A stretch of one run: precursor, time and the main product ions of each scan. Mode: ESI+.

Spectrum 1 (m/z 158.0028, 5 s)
Peak m/z | Relative intensity [%]
:--- | :---
55.9348 | 10.2
78.9971 | 11.0
97.0075 | 44.1
106.9918 | 48.4
125.0024 | 100.0
128.9506 | 11.4
135.9452 | 5.2
146.9612 | 6.1
153.9558 | 3.3

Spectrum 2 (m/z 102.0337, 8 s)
Peak m/z | Relative intensity [%]
:--- | :---
56.9652 | 100.0
70.0128 | 9.0
79.0180 | 52.2
84.9597 | 19.5
88.0231 | 20.1
97.0075 | 14.8

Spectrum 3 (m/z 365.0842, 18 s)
Peak m/z | Relative intensity [%]
:--- | :---
90.9769 | 1.5
134.0185 | 1.4
149.9926 | 1.2
160.0344 | 4.1
162.0501 | 17.9
214.0065 | 2.3
226.0453 | 1.8
229.9804 | 5.3
297.9673 | 1.9
365.0838 | 100.0

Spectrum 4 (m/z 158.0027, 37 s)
Peak m/z | Relative intensity [%]
:--- | :---
55.9348 | 8.7
78.9971 | 8.4
84.9597 | 3.7
97.0075 | 43.9
106.9919 | 42.9
112.0756 | 4.1
125.0024 | 100.0
128.9506 | 8.0
135.9453 | 3.7
146.9612 | 5.7

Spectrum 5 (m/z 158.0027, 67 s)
Peak m/z | Relative intensity [%]
:--- | :---
55.9348 | 7.0
78.9971 | 7.4
97.0075 | 44.9
106.9919 | 41.9
125.0024 | 100.0
128.9506 | 8.8
135.9453 | 4.2
146.9612 | 6.4
153.9558 | 3.1

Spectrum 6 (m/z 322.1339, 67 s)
Peak m/z | Relative intensity [%]
:--- | :---
159.0277 | 3.9
207.0553 | 3.4
233.0697 | 5.1
263.1357 | 5.8
277.0947 | 7.2
285.1233 | 5.9
303.1404 | 100.0
304.0067 | 6.9
304.1438 | 31.2

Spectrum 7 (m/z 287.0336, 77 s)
Peak m/z | Relative intensity [%]
:--- | :---
210.0434 | 8.0
220.0283 | 11.8
236.0231 | 7.0
238.0385 | 35.2
244.9357 | 10.7
256.0490 | 16.4
263.9046 | 18.3
264.0175 | 89.0
265.0209 | 5.5
282.0280 | 100.0

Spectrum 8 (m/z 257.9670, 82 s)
Peak m/z | Relative intensity [%]
:--- | :---
234.9516 | 100.0
235.9509 | 4.8
248.9402 | 4.3
252.9621 | 5.8
257.9675 | 12.7

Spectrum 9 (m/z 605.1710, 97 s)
Peak m/z | Relative intensity [%]
:--- | :---
162.0557 | 7.0
164.0706 | 100.0
241.9865 | 6.5
270.1124 | 9.1
272.1275 | 17.0
305.0219 | 47.2
332.0339 | 65.5
334.0498 | 80.6
350.0446 | 68.7
352.0613 | 51.7

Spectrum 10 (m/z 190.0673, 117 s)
Peak m/z | Relative intensity [%]
:--- | :---
56.9652 | 18.0
84.9598 | 100.0
102.9702 | 20.9
126.0437 | 14.6
139.0515 | 34.4
161.0647 | 32.5
161.9579 | 18.6
168.0543 | 27.6
175.9554 | 43.3
184.9608 | 25.8

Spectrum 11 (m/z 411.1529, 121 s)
Peak m/z | Relative intensity [%]
:--- | :---
163.0277 | 6.3
189.0432 | 6.6
207.0539 | 12.8
233.0694 | 20.9
251.0800 | 9.9
277.0953 | 14.3
321.1217 | 12.9
365.1483 | 100.0
366.1517 | 7.6
370.8827 | 4.4

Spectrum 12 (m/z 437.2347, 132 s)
Peak m/z | Relative intensity [%]
:--- | :---
185.9908 | 5.6
216.9776 | 5.9
228.9766 | 12.7
305.1566 | 11.4
350.8765 | 19.9
360.8613 | 15.5
363.1617 | 22.6
368.8873 | 43.1
378.8712 | 100.0
396.8810 | 34.5

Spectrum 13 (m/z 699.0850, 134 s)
Peak m/z | Relative intensity [%]
:--- | :---
79.0907 | 3.1
100.1218 | 3.0
118.0450 | 3.1
235.8532 | 3.2
272.8826 | 3.1
296.2050 | 3.3
301.0724 | 100.0
302.0740 | 16.6
303.0721 | 3.4
421.0012 | 13.3

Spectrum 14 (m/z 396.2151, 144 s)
Peak m/z | Relative intensity [%]
:--- | :---
121.0075 | 7.4
123.0231 | 11.8
147.0231 | 6.6
149.0388 | 11.6
193.0649 | 51.1
194.0684 | 6.2
219.0808 | 11.4
263.1068 | 6.2
307.1321 | 5.6
396.2180 | 100.0

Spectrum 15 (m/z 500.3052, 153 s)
Peak m/z | Relative intensity [%]
:--- | :---
163.0276 | 20.8
189.0434 | 12.1
207.0538 | 33.3
233.0695 | 55.6
234.0731 | 13.7
251.0800 | 27.2
277.0951 | 34.0
409.1736 | 11.8
453.2007 | 100.0
454.2040 | 73.8

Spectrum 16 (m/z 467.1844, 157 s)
Peak m/z | Relative intensity [%]
:--- | :---
163.0277 | 5.3
189.0433 | 3.5
207.0543 | 7.8
233.0695 | 9.5
251.0802 | 5.2
277.0954 | 5.2
321.1205 | 2.1
365.1481 | 5.1
409.1768 | 2.3
467.1833 | 100.0

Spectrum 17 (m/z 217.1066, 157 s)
Peak m/z | Relative intensity [%]
:--- | :---
79.0544 | 5.7
83.0493 | 8.2
84.9597 | 10.4
89.0598 | 7.0
101.0597 | 6.6
111.0440 | 28.7
129.0545 | 11.0
155.0702 | 45.6
173.0809 | 39.3
217.1053 | 100.0

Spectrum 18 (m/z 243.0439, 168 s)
Peak m/z | Relative intensity [%]
:--- | :---
56.9652 | 6.1
179.0014 | 14.6
197.0121 | 100.0
198.0154 | 3.7
199.0676 | 6.8
215.0227 | 32.8
220.0282 | 5.4
238.0386 | 3.2

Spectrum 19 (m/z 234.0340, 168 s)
Peak m/z | Relative intensity [%]
:--- | :---
56.9652 | 9.6
78.9972 | 6.2
97.0076 | 35.2
105.0334 | 22.8
183.0232 | 9.1
191.0813 | 10.0
201.0337 | 22.4
211.0171 | 50.8
217.0971 | 12.9
229.0284 | 100.0

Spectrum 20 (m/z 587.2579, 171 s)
Peak m/z | Relative intensity [%]
:--- | :---
163.0278 | 20.3
189.0433 | 16.0
207.0540 | 35.2
233.0696 | 57.1
251.0799 | 27.2
277.0953 | 47.7
303.1104 | 8.4
321.1216 | 13.8
541.2528 | 100.0
542.2558 | 9.6

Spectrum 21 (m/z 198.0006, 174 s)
Peak m/z | Relative intensity [%]
:--- | :---
84.9597 | 4.1
106.9918 | 4.8
124.0757 | 3.9
125.0024 | 10.7
156.9743 | 8.0
158.0028 | 4.6
174.9849 | 100.0
179.9902 | 3.6
198.0008 | 33.4

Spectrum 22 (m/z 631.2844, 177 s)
Peak m/z | Relative intensity [%]
:--- | :---
163.0277 | 30.2
189.0433 | 22.1
207.0539 | 50.5
233.0696 | 83.5
251.0800 | 41.1
277.0954 | 63.5
321.1216 | 24.9
365.1486 | 12.9
585.2796 | 100.0
586.2831 | 12.1

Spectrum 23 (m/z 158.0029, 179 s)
Peak m/z | Relative intensity [%]
:--- | :---
78.9972 | 8.4
97.0076 | 46.1
106.9919 | 44.4
125.0025 | 100.0

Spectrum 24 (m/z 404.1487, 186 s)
Peak m/z | Relative intensity [%]
:--- | :---
89.0597 | 13.0
149.0597 | 25.1
220.0276 | 10.3
238.0385 | 94.0
256.0490 | 56.5
280.1411 | 26.4
345.1123 | 14.6
348.1603 | 26.3
363.1235 | 40.0
381.1336 | 100.0

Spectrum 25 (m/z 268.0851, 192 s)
Peak m/z | Relative intensity [%]
:--- | :---
171.0327 | 5.9
189.0433 | 5.8
196.0853 | 3.1
209.0483 | 5.3
227.0590 | 42.8
244.9360 | 5.7
245.0694 | 100.0
246.0730 | 4.5
250.1912 | 4.0
263.0797 | 41.3

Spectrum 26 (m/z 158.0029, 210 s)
Peak m/z | Relative intensity [%]
:--- | :---
78.9972 | 7.8
97.0076 | 45.1
106.9919 | 42.0
125.0025 | 100.0

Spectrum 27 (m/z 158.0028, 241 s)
Peak m/z | Relative intensity [%]
:--- | :---
78.9971 | 7.7
97.0075 | 43.9
106.9919 | 41.9
125.0024 | 100.0

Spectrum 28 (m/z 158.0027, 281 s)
Peak m/z | Relative intensity [%]
:--- | :---
78.9971 | 7.6
97.0075 | 44.6
102.0912 | 7.8
106.9919 | 41.2
112.0756 | 3.1
112.1119 | 4.1
125.0024 | 100.0

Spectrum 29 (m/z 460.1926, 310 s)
Peak m/z | Relative intensity [%]
:--- | :---
337.1119 | 3.3
373.1355 | 19.8
391.1463 | 100.0
392.1495 | 8.0
396.1515 | 5.2
409.1568 | 10.4
414.1622 | 15.7

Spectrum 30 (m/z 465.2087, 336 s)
Peak m/z | Relative intensity [%]
:--- | :---
151.0755 | 4.6
227.2006 | 8.1
383.1571 | 5.4
401.1666 | 40.7
419.1772 | 100.0
420.1814 | 9.5
424.1821 | 5.4
437.1894 | 12.2
442.1955 | 15.2
460.2068 | 5.0

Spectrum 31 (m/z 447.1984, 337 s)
Peak m/z | Relative intensity [%]
:--- | :---
365.1436 | 10.2
383.1563 | 13.5
392.1614 | 15.5
392.6631 | 8.1
401.1669 | 95.3
401.6686 | 9.6
402.1694 | 8.0
419.1774 | 100.0
420.1806 | 8.6
437.1877 | 10.3

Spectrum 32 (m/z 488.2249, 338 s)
Peak m/z | Relative intensity [%]
:--- | :---
231.1742 | 3.1
365.1429 | 5.4
383.1553 | 6.5
401.1668 | 50.2
402.1698 | 4.8
419.1773 | 100.0
420.1803 | 8.8
424.1822 | 5.0
437.1877 | 8.7
442.1931 | 11.4

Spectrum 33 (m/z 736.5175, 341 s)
Peak m/z | Relative intensity [%]
:--- | :---
135.1166 | 5.1
195.1377 | 4.7
215.1794 | 7.2
221.1536 | 5.0
243.2104 | 4.1
321.2571 | 4.9
339.2683 | 12.6
357.2787 | 100.0
358.2822 | 12.2
375.2890 | 4.4

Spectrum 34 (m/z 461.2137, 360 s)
Peak m/z | Relative intensity [%]
:--- | :---
379.1595 | 12.1
397.1718 | 17.3
406.1773 | 19.9
406.6794 | 8.1
415.1825 | 100.0
415.6846 | 6.2
416.1855 | 10.9
433.1931 | 86.8
434.1962 | 9.7
451.2037 | 8.5

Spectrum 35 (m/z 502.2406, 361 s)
Peak m/z | Relative intensity [%]
:--- | :---
379.1589 | 7.2
397.1716 | 12.8
415.1825 | 100.0
416.1858 | 8.9
433.1930 | 77.0
434.1961 | 6.3
438.1979 | 5.4
451.2034 | 6.4
456.2085 | 5.3

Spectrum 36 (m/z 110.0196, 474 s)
Peak m/z | Relative intensity [%]
:--- | :---
72.9373 | 3.2
77.9988 | 6.3
82.0652 | 3.8
86.0063 | 4.1
87.0040 | 100.0
88.0041 | 7.7
96.0092 | 10.9
97.0093 | 4.9

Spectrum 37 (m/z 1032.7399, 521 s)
Peak m/z | Relative intensity [%]
:--- | :---
57.0703 | 4.1
71.0857 | 3.4
89.0596 | 4.7
95.0854 | 4.0
171.1377 | 12.1
199.1690 | 100.0
200.1724 | 3.8
227.2005 | 96.9
228.2038 | 4.8
255.2314 | 10.7

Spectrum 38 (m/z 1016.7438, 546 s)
Peak m/z | Relative intensity [%]
:--- | :---
199.1690 | 12.1
227.2005 | 100.0
228.2038 | 4.8
255.2314 | 11.1

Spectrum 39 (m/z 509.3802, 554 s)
Peak m/z | Relative intensity [%]
:--- | :---
68.0278 | 2.6
79.0312 | 2.5
124.8342 | 3.0
127.0068 | 2.8
181.0213 | 2.8
227.1992 | 3.3
262.2535 | 3.0
368.3058 | 3.4
509.3783 | 100.0

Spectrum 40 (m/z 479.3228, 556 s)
Peak m/z | Relative intensity [%]
:--- | :---
88.9124 | 1.7
91.9246 | 1.9
98.9842 | 44.8
100.9885 | 2.9
124.9373 | 34.7
138.9308 | 1.7
142.9474 | 1.8
311.1350 | 11.0
392.9253 | 1.9
479.3232 | 100.0

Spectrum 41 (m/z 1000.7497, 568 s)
Peak m/z | Relative intensity [%]
:--- | :---
57.0703 | 5.0
71.0858 | 3.5
89.0597 | 3.9
95.0854 | 3.4
199.1691 | 32.5
227.2006 | 100.0
228.2040 | 6.4
255.2316 | 94.5
256.2349 | 5.8
283.2625 | 26.7

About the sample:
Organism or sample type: Homo sapiens
Mass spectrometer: Q Exactive
Study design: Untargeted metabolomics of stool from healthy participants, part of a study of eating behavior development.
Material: stool
Extract: ethanol-water (9:1)
Clinical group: healthy
Method: C18 RP-UHPLC, Q Exactive, positive mode
Project: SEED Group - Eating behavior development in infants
